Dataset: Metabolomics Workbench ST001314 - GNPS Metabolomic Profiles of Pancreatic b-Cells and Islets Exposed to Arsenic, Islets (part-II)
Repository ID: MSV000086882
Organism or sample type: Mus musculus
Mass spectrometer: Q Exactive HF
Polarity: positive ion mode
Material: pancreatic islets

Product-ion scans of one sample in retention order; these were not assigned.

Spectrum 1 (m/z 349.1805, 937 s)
masses = [84.9587,272.9806,287.1814,290.8951,317.1673,335.1544,349.1845]
heights = [19,36,18,17,17,46,999]

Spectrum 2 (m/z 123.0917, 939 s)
masses = [59.9305,60.9383,76.9328,77.9408,78.9494,81.0692,83.0603,90.9485,93.9356,94.9433,95.0851,95.9506,106.9434,107.9445,108.9592,109.9657,111.9457,118.9415,120.9589,123.0930]
heights = [43,60,20,38,9,20,14,22,75,53,10,18,394,14,205,29,13,10,36,999]

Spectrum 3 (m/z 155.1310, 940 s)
masses = [60.0809,60.9382,77.9408,80.9926,90.9033,90.9481,93.9351,94.9431,95.0082,99.0030,106.9434,108.9591,108.9899,109.9647,111.0232,113.0188,118.9425,120.9592,122.9746,123.0030,124.9539,126.9698,127.0017,127.0343,136.9538,138.9694,140.9396,141.0135]
heights = [583,26,25,32,26,41,43,24,59,99,596,621,47,24,26,999,49,81,184,72,101,29,44,146,76,24,25,555]

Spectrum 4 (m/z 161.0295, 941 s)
masses = [95.0080,96.9375,97.0039,113.0186,114.9489,115.0144,119.0172,127.0344,129.0300,132.9593,133.0248,146.9746,147.0141,147.0405]
heights = [24,94,55,125,42,999,39,412,941,35,114,55,70,88]

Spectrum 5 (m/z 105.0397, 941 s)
masses = [60.0445,70.0653,88.0757]
heights = [95,549,999]

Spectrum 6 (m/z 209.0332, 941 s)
masses = [84.9597,98.9866,100.9582,102.9703,116.9835,120.9807,134.9943,144.9491,144.9836,149.0119,162.9596,162.9945,177.0099,181.0025]
heights = [999,28,51,140,32,29,26,27,72,21,46,234,66,37]

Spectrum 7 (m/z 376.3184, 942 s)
masses = [94.0720,207.9397,207.9857,208.9898,376.3180]
heights = [8,5,174,9,999]

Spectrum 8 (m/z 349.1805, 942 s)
masses = [272.9824,335.1577,349.1833]
heights = [44,26,999]

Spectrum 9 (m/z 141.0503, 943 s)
masses = [82.9464,95.0082,96.9624,99.0034,113.0188,123.0562,125.0394,127.0129,127.0344]
heights = [29,69,70,29,693,27,43,34,999]

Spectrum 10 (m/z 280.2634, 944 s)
masses = [55.0543,67.0541,69.0699,81.0697,83.0853,84.9595,95.0854,97.1011,107.0857,109.1012,114.0912,121.1007,123.1166,133.1011,135.1164,147.1169,149.1325,151.1485,161.1326,165.1623,175.1489,202.8950,220.9049,234.9225,245.2257,263.2363,265.9411,280.2651]
heights = [140,166,310,412,308,121,514,248,120,432,131,185,258,182,186,150,176,120,178,149,127,159,426,265,597,888,127,999]

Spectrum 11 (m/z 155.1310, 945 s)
masses = [59.9303,60.0809,60.9381,90.9031,90.9481,93.9352,94.9434,95.0080,99.0032,106.9434,107.9448,108.9590,108.9899,109.9665,111.0233,113.0188,118.9421,120.9590,122.9749,123.0037,124.9540,126.9713,127.0014,127.0342,136.9538,138.9694,140.9398,141.0136]
heights = [23,590,32,34,48,45,30,62,96,688,25,679,66,31,28,999,64,104,201,96,112,34,40,144,67,39,27,559]

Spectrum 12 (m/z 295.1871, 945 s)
masses = [54.9377,60.0809,81.0699,83.0855,84.9594,90.9765,95.0851,109.1011,158.9646,174.9002,180.8883,192.9114,201.8655,208.8810,220.9066,226.8934,236.8776,245.2251,248.8999,249.9035,250.8949,254.8870,262.9165,263.2366,266.9102,268.9082,280.9193,281.9122]
heights = [37,999,42,39,125,96,45,36,42,99,40,80,37,107,39,85,131,67,186,38,100,96,37,46,137,98,84,42]
